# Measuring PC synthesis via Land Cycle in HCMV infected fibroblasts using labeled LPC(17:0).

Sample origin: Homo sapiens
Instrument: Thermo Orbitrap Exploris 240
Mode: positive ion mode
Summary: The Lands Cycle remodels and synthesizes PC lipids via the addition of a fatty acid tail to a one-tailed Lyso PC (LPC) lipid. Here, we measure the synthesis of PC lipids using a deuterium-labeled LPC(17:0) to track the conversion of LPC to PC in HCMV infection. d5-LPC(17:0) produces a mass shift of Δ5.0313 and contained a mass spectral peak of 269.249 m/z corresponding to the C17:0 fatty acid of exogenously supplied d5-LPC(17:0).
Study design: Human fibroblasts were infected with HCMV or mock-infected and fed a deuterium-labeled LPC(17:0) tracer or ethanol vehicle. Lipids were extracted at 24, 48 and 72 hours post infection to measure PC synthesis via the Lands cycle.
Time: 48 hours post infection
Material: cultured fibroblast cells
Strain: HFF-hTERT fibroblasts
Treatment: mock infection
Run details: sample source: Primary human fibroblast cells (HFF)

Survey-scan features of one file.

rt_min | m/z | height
13.10 | 976.9263 | 1.7e5
13.10 | 818.7750 | 1.1e5
13.10 | 790.7433 | 5.9e4
13.11 | 753.6521 | 3.5e5
13.11 | 769.6263 | 6.2e4
13.12 | 1348.1646 | 5.7e4
13.14 | 1017.2877 | 5.2e4
13.17 | 932.8639 | 6.5e5
13.17 | 1016.9578 | 4.8e5
13.17 | 937.8195 | 1.5e5
13.17 | 974.9100 | 9.7e4
13.18 | 1002.9428 | 1.1e5
13.18 | 1457.2725 | 5.3e4
13.19 | 894.8486 | 5.6e4
13.24 | 958.8792 | 3.9e5
13.24 | 1042.9733 | 2.1e5
13.24 | 774.7125 | 2.0e5
13.24 | 858.8064 | 1.9e5
13.24 | 779.6677 | 1.2e5
13.24 | 1373.1769 | 9.9e4
13.25 | 782.7746 | 9.7e4
13.25 | 963.8347 | 7.9e4
13.26 | 703.6364 | 1.4e5
13.26 | 994.8588 | 6.3e4
13.26 | 1078.9531 | 6.3e4
13.31 | 808.7908 | 5.2e5
13.31 | 729.6521 | 4.2e5
13.31 | 724.6969 | 3.8e5
13.31 | 369.3516 | 2.7e5
13.31 | 794.7749 | 8.9e4
13.31 | 1054.7982 | 6.4e4
13.32 | 1374.1812 | 8.6e4
13.32 | 795.7782 | 7.8e4
13.32 | 766.7441 | 6.4e4
13.35 | 1375.1897 | 9.3e4
13.35 | 1068.9895 | 8.8e4
13.41 | 908.8641 | 6.4e5
13.41 | 750.7125 | 2.8e5
13.41 | 834.8062 | 2.7e5
13.41 | 755.6678 | 2.3e5
